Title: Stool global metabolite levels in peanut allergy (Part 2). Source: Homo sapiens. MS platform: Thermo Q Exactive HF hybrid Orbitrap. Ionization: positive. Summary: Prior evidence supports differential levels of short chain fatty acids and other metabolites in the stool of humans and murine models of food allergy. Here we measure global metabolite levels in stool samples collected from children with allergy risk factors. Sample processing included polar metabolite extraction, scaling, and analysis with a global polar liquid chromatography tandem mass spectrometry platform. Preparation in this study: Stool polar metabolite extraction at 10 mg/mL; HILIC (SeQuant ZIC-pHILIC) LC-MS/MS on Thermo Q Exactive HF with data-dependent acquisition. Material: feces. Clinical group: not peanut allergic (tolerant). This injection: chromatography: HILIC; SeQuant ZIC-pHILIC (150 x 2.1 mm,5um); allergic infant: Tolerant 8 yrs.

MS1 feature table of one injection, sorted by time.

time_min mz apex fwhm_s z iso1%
7.56 217.096 3.9e5 22 - -
7.56 360.214 3.3e5 17 1 25
7.56 244.128 3.1e5 23 - -
7.56 244.140 2.0e5 20 - -
7.56 194.049 1.8e5 11 - -
7.56 172.097 1.6e5 5 - -
7.56 132.118 1.5e5 9 - -
7.56 199.083 1.4e5 7 - -
7.58 134.106 5.2e5 16 - -
7.58 268.120 5.2e5 12 1 27
7.58 173.129 3.1e5 7 - -
7.58 175.072 2.4e5 20 - -
7.58 205.119 1.9e5 12 - -
7.58 379.298 1.8e5 20 - -
7.58 247.147 1.8e5 23 - -
7.58 244.138 1.7e5 26 - -
7.58 270.146 1.7e5 11 - -
7.58 440.212 1.4e5 16 - -
7.58 194.081 1.3e5 30 - -
7.58 212.036 1.3e5 6 - -
7.58 358.206 1.2e5 7 - -
7.58 208.069 1.2e5 11 - -
7.58 137.056 1.2e5 10 - -
7.60 217.098 5.1e5 22 - -
7.60 244.130 3.2e5 23 - -
7.60 164.092 2.2e5 12 - -
7.60 207.105 1.9e5 11 - -
7.60 226.120 1.6e5 6 - -
7.60 203.102 1.6e5 13 - -
7.60 303.168 1.6e5 26 - -
7.60 214.090 1.4e5 17 - -
7.60 228.085 1.4e5 30 - -
7.60 256.092 1.3e5 8 - -
7.60 312.128 1.3e5 17 - -
7.60 337.196 1.3e5 8 - -
7.60 197.093 1.3e5 17 - -
7.60 126.067 1.3e5 12 - -
7.60 258.096 1.2e5 23 - -
7.62 133.099 4.5e5 15 - -
7.62 165.076 4.0e5 13 - -
7.62 223.072 3.5e5 14 - -
7.62 182.082 3.1e5 12 - -
7.62 144.982 3.0e5 21 - -
7.62 254.114 2.8e5 19 - -
7.62 194.048 2.5e5 11 - -
7.62 131.742 2.1e5 12 - -
7.62 228.133 2.1e5 13 - -
7.62 232.117 2.0e5 17 - -
7.62 210.077 1.9e5 23 - -
7.62 229.117 1.9e5 16 - -
7.62 270.143 1.8e5 19 - -
7.62 184.061 1.4e5 27 - -
7.62 290.125 1.4e5 23 - -
7.62 185.485 1.2e5 7 - -
7.62 170.101 1.2e5 14 - -
7.62 289.137 1.1e5 14 - -
7.64 187.085 5.6e5 13 - -
7.64 235.112 4.4e5 15 - -
7.64 370.209 3.7e5 22 1 28
7.64 238.130 3.4e5 15 - -
7.64 223.070 3.2e5 13 - -
7.64 173.129 2.7e5 9 - -
7.64 138.031 2.5e5 5 - -
7.64 415.185 2.3e5 13 - -
7.64 182.103 1.9e5 10 - -
7.64 274.093 1.9e5 8 - -
7.64 228.135 1.8e5 23 - -
7.64 81.053 1.6e5 20 - -
7.64 83.050 1.4e5 14 - -
7.64 271.130 1.4e5 12 - -
7.64 181.097 1.1e5 22 - -
7.67 186.133 5.5e5 8 - -
7.67 294.117 5.4e5 16 - -
7.67 294.119 5.2e5 10 - -
7.67 370.205 4.8e5 17 - -
7.67 186.040 4.0e5 9 - -
7.67 138.116 3.6e5 15 - -
7.67 213.088 2.4e5 17 - -
7.67 234.098 2.0e5 32 - -
7.67 276.109 1.9e5 26 - -
7.67 178.107 1.9e5 17 - -
7.67 214.108 1.7e5 13 - -
7.67 185.093 1.7e5 10 - -
7.67 335.143 1.6e5 12 - -
7.67 207.080 1.6e5 17 - -
7.67 182.102 1.5e5 10 - -
7.67 231.096 1.4e5 9 - -
7.67 209.129 1.2e5 26 - -
7.67 260.112 1.2e5 37 - -
7.70 92.111 6.3e5 16 - -
7.70 232.128 5.8e5 20 - -
7.70 254.112 5.5e5 16 - -
7.70 232.130 5.1e5 19 - -
7.70 81.034 4.8e5 15 - -
7.70 196.084 4.3e5 17 - -
7.70 129.055 4.2e5 30 - -
7.70 157.061 3.8e5 12 - -
7.70 235.110 3.1e5 20 - -
7.70 199.090 2.5e5 10 - -
7.70 276.106 2.3e5 13 - -
7.70 240.085 2.1e5 10 - -
7.70 274.091 2.0e5 12 - -
7.70 283.130 2.0e5 19 - -
7.70 159.065 1.9e5 13 - -
7.70 197.092 1.9e5 13 - -
7.70 212.038 1.8e5 19 - -
7.70 290.122 1.8e5 18 - -
7.70 216.098 1.8e5 11 - -
7.70 291.120 1.6e5 9 - -
7.70 243.098 1.4e5 10 - -
7.70 259.091 1.4e5 11 - -
7.70 231.098 1.3e5 15 - -
7.70 291.116 1.3e5 8 - -
7.70 209.128 1.3e5 13 - -
7.70 260.159 1.3e5 8 - -
7.70 291.107 1.3e5 23 - -
7.70 316.099 1.3e5 5 - -
7.70 342.138 1.2e5 30 - -
7.70 222.097 1.2e5 13 - -
7.70 201.124 1.2e5 19 - -
7.72 160.097 7.1e5 14 - -
7.72 284.137 4.9e5 11 - -
7.72 300.342 4.7e5 12 - -
7.72 152.057 4.4e5 13 - -
7.72 326.146 3.1e5 14 - -
7.72 238.127 2.8e5 16 - -
7.72 152.071 2.4e5 19 - -
7.72 272.111 2.3e5 44 - -
7.72 171.150 1.7e5 26 - -
7.72 146.981 1.6e5 24 - -
7.72 254.101 1.5e5 20 - -
7.72 351.165 1.5e5 11 - -
7.72 335.146 1.5e5 14 - -
7.72 142.086 1.4e5 31 - -
7.72 228.087 1.4e5 18 - -
7.72 344.090 1.2e5 19 - -
7.72 260.161 1.2e5 15 - -
7.75 226.106 6.4e5 18 - -
7.75 220.119 4.2e5 30 - -
7.75 219.135 3.4e5 15 - -
7.75 162.055 2.8e5 8 - -
7.75 229.119 2.3e5 29 - -
7.75 248.112 2.1e5 46 - -
7.75 128.071 2.1e5 23 - -
7.75 214.091 1.8e5 9 - -
7.75 236.113 1.7e5 21 - -
7.75 200.128 1.7e5 9 - -
7.75 325.086 1.5e5 9 - -
7.75 123.031 1.2e5 9 - -
7.78 284.133 6.0e5 14 - -
7.78 212.112 3.2e5 23 - -
7.78 365.157 2.7e5 14 - -
7.78 203.103 2.5e5 29 - -
7.78 139.018 2.4e5 6 - -
7.78 268.105 2.3e5 9 - -
7.78 294.155 2.0e5 14 - -
7.78 448.344 1.9e5 8 - -
7.78 339.154 1.9e5 10 - -
7.78 296.132 1.8e5 41 - -
7.80 141.036 5.9e5 8 1 12
7.80 150.078 5.7e5 14 - -
7.80 220.117 5.6e5 11 - -
7.80 226.108 5.3e5 21 - -
7.80 199.083 5.0e5 17 - -
7.80 267.096 4.9e5 6 - -
7.80 219.133 4.4e5 14 - -
7.80 196.083 4.2e5 12 - -
7.80 243.135 3.3e5 24 - -
7.80 232.082 3.1e5 13 - -
7.80 415.180 3.1e5 20 - -
7.80 104.071 2.8e5 13 - -
7.80 203.139 2.7e5 11 - -
7.80 141.126 2.7e5 16 - -
7.80 289.140 2.1e5 13 - -
7.80 216.087 2.1e5 14 - -
7.80 276.154 1.9e5 18 - -
7.80 237.085 1.7e5 4 - -
7.80 261.144 1.7e5 21 - -
7.80 188.128 1.7e5 30 - -
7.82 365.154 4.2e5 19 - -
7.82 201.087 3.0e5 19 - -
7.82 259.175 2.9e5 28 - -
7.82 167.081 2.7e5 17 - -
7.82 329.144 2.1e5 16 - -
7.82 96.226 2.0e5 17 - -
7.82 107.878 1.8e5 16 - -
7.82 86.363 1.7e5 19 - -
7.85 171.077 5.2e5 13 - -
7.85 203.981 4.8e5 8 - -
7.85 269.089 4.5e5 20 - -
7.85 196.097 4.2e5 16 - -
7.85 174.113 4.1e5 16 - -
7.85 207.094 3.8e5 13 - -
7.85 167.082 3.7e5 18 - -
7.85 140.668 3.7e5 10 - -
7.85 232.081 3.5e5 11 - -
7.85 322.141 3.4e5 16 - -
7.85 259.177 3.4e5 19 - -
7.85 232.119 3.4e5 31 - -
7.85 122.071 3.3e5 11 - -
7.85 141.465 3.3e5 8 - -
7.85 268.138 3.0e5 18 - -
7.85 375.174 2.9e5 17 - -
7.85 196.060 2.7e5 31 - -
7.85 195.062 2.7e5 10 - -
7.85 140.670 2.6e5 11 - -
7.85 204.051 2.6e5 17 - -
7.85 226.007 2.4e5 11 - -
7.85 202.108 2.3e5 16 - -
7.85 77.940 2.1e5 10 - -
7.85 107.875 2.1e5 18 - -
7.85 186.113 2.0e5 18 - -
7.85 141.046 1.9e5 13 - -
7.85 204.045 1.9e5 11 - -
7.85 289.119 1.2e5 12 - -
7.85 194.084 1.1e5 10 - -
7.88 232.129 5.6e5 13 - -
7.88 242.042 3.2e5 15 - -
7.88 129.734 3.2e5 13 - -
7.88 448.339 2.7e5 18 - -
7.88 130.140 2.3e5 12 - -
7.91 204.192 5.1e5 10 - -
7.91 203.398 4.9e5 16 - -
7.91 204.117 4.1e5 15 - -
7.91 378.185 3.2e5 17 - -
7.91 208.118 3.2e5 20 - -
7.91 185.067 2.9e5 8 - -
7.91 166.086 2.7e5 13 - -
7.91 130.102 2.5e5 15 - -
7.91 230.083 2.5e5 10 - -
7.91 112.076 2.4e5 10 - -
7.91 258.144 2.2e5 8 - -
7.91 130.439 1.5e5 16 - -
7.91 333.165 1.2e5 17 - -
7.94 131.084 6.7e5 15 - -
7.94 204.193 4.8e5 18 - -
7.94 192.124 4.8e5 8 - -
7.94 156.066 4.6e5 15 - -
7.94 204.780 4.3e5 17 - -
7.94 243.132 4.0e5 16 - -
7.94 227.129 3.8e5 16 - -
7.94 222.115 2.1e5 10 - -
7.94 226.129 1.8e5 16 - -
7.94 86.362 1.1e5 19 - -
7.96 430.154 4.8e5 13 - -
7.96 378.189 4.4e5 12 - -
7.96 204.057 4.2e5 16 - -
7.96 190.108 4.1e5 15 - -
7.96 188.092 4.1e5 16 - -
7.96 191.103 3.8e5 12 - -
7.96 174.076 3.3e5 8 - -
7.96 203.449 3.3e5 11 - -
7.96 192.087 3.2e5 12 - -
7.96 307.148 3.1e5 13 - -
7.96 171.113 3.0e5 17 - -
7.96 212.112 2.9e5 14 - -
7.96 244.153 2.7e5 10 - -
7.96 204.122 2.6e5 20 - -
7.96 324.130 2.6e5 23 - -
7.96 204.727 2.6e5 13 - -
7.96 322.137 2.5e5 13 - -
7.96 130.140 2.5e5 13 - -
7.96 239.102 2.4e5 8 - -
7.96 408.166 2.4e5 15 - -
7.96 244.119 2.4e5 15 - -
7.96 130.033 2.3e5 10 - -
7.96 82.066 2.1e5 15 - -
7.96 180.087 2.0e5 17 - -
7.96 186.030 1.7e5 13 - -
7.96 332.180 1.5e5 13 - -
7.98 182.093 7.3e5 22 - -
7.98 217.118 7.1e5 11 - -
7.98 200.092 6.4e5 18 - -
7.98 324.110 6.3e5 11 - -
7.98 182.082 5.5e5 6 - -
7.98 196.097 5.3e5 15 - -
7.98 208.118 5.2e5 8 - -
7.98 227.127 5.1e5 12 - -
7.98 203.982 4.6e5 10 - -
7.98 116.071 4.0e5 59 - -
7.98 230.102 3.7e5 15 - -
7.98 203.140 3.3e5 13 - -
7.98 231.170 3.2e5 17 - -
7.98 274.141 3.0e5 14 - -
7.98 178.107 2.9e5 8 - -
7.98 213.099 2.8e5 52 - -
7.98 203.104 2.7e5 8 - -
7.98 148.061 2.7e5 11 - -
7.98 214.107 2.5e5 10 - -
7.98 219.087 2.3e5 16 - -
7.98 222.098 2.1e5 13 - -
7.98 248.114 2.1e5 62 - -
8.02 112.051 3.0e5 14 - -
8.02 315.157 2.9e5 10 - -
8.04 118.110 7.1e5 8 - -
8.04 169.098 5.7e5 29 - -
8.04 134.081 4.8e5 13 - -
8.04 159.077 4.8e5 11 - -
8.04 324.113 3.3e5 16 - -
8.04 274.138 3.2e5 14 - -
8.04 106.999 2.9e5 8 - -
8.04 172.061 2.6e5 7 - -
8.04 191.103 2.4e5 9 - -
8.04 230.103 2.3e5 16 - -
8.04 194.103 1.9e5 10 - -
8.07 295.141 4.8e5 13 - -
8.07 132.130 4.5e5 10 - -
8.07 280.140 3.3e5 8 - -
8.07 249.124 2.9e5 19 - -
8.07 178.054 2.7e5 11 - -
8.07 138.116 2.5e5 6 - -
8.07 312.129 2.3e5 6 - -
8.07 163.133 2.1e5 41 - -
8.07 286.139 2.0e5 18 - -
8.07 321.165 2.0e5 13 - -
8.07 208.064 1.9e5 10 - -
8.07 239.104 1.8e5 5 - -
8.07 133.099 1.3e5 11 - -
8.10 178.107 4.1e5 13 - -
8.10 295.138 3.8e5 19 - -
8.10 124.025 3.4e5 8 - -
8.10 132.075 3.2e5 11 - -
8.10 242.102 2.3e5 23 - -
8.10 326.146 2.1e5 9 - -
8.12 319.138 5.9e5 17 - -
8.12 364.170 5.8e5 13 - -
8.12 249.122 3.5e5 14 - -
8.12 231.171 3.4e5 14 - -
8.12 212.114 2.6e5 11 - -
8.12 291.154 2.1e5 23 - -
8.12 294.119 2.1e5 11 - -
8.12 241.118 1.8e5 11 - -
8.12 327.103 1.6e5 17 - -
8.15 319.141 5.6e5 16 - -
8.15 268.103 4.1e5 22 - -
8.15 140.054 2.7e5 11 - -
8.15 96.045 2.3e5 6 - -
8.15 106.999 2.2e5 11 - -
8.15 115.087 2.0e5 26 - -
8.15 241.129 1.5e5 7 - -
8.17 268.105 3.8e5 23 - -
8.17 198.077 3.6e5 26 - -
8.17 138.049 2.9e5 12 - -
8.17 200.093 2.7e5 6 - -
8.17 70.066 1.9e5 12 - -
8.17 247.166 1.7e5 17 - -
8.17 366.166 1.3e5 35 - -
8.20 118.136 3.1e5 7 - -
8.20 118.066 3.0e5 11 - -
8.20 213.086 3.0e5 29 - -
8.20 118.116 2.8e5 8 - -
8.20 118.069 2.8e5 15 - -
8.20 118.104 2.6e5 16 - -
8.20 118.114 2.4e5 15 - -
8.20 234.086 2.4e5 18 - -
8.20 142.051 2.3e5 12 - -
8.23 102.055 2.1e5 12 - -
8.23 212.139 1.8e5 10 - -
8.23 117.875 1.5e5 18 - -
8.25 118.391 4.8e5 20 - -
8.25 150.092 2.6e5 15 - -
8.25 257.112 2.6e5 31 - -
8.25 178.108 2.3e5 9 - -
8.25 354.284 2.0e5 11 - -
8.28 187.108 5.8e5 7 - -
8.28 117.783 5.6e5 22 - -
8.28 186.076 5.2e5 12 - -
8.28 311.123 3.3e5 13 - -
8.28 118.368 3.0e5 22 - -
8.28 188.070 2.8e5 19 - -
8.28 234.088 2.8e5 12 - -
8.28 183.074 2.6e5 7 - -
8.28 139.018 2.2e5 22 - -
8.28 121.784 1.9e5 9 - -
8.28 172.072 1.9e5 12 - -
8.28 123.041 1.9e5 9 - -
8.28 151.058 1.8e5 18 - -
8.28 300.155 1.6e5 16 - -
8.30 118.100 6.4e5 20 - -
8.30 144.618 4.2e5 6 - -
8.30 117.806 3.7e5 22 - -
8.30 303.156 3.7e5 15 - -
8.30 155.069 3.5e5 9 - -
8.30 311.120 3.0e5 19 - -
8.30 255.096 2.8e5 16 - -
8.30 158.068 2.5e5 7 - -
8.30 335.144 2.3e5 6 - -
8.30 188.104 1.9e5 15 - -
8.30 258.048 1.8e5 4 - -
8.30 176.128 1.7e5 7 - -
8.30 184.064 1.6e5 11 - -
8.30 109.064 1.4e5 12 - -
8.33 236.067 6.5e5 18 - -
8.33 302.133 4.7e5 16 - -
8.33 213.088 3.5e5 21 - -
8.33 255.099 2.9e5 15 - -
8.33 257.114 2.3e5 22 - -
8.33 472.280 2.1e5 15 - -
8.33 147.077 2.0e5 10 - -
8.33 297.146 2.0e5 6 - -
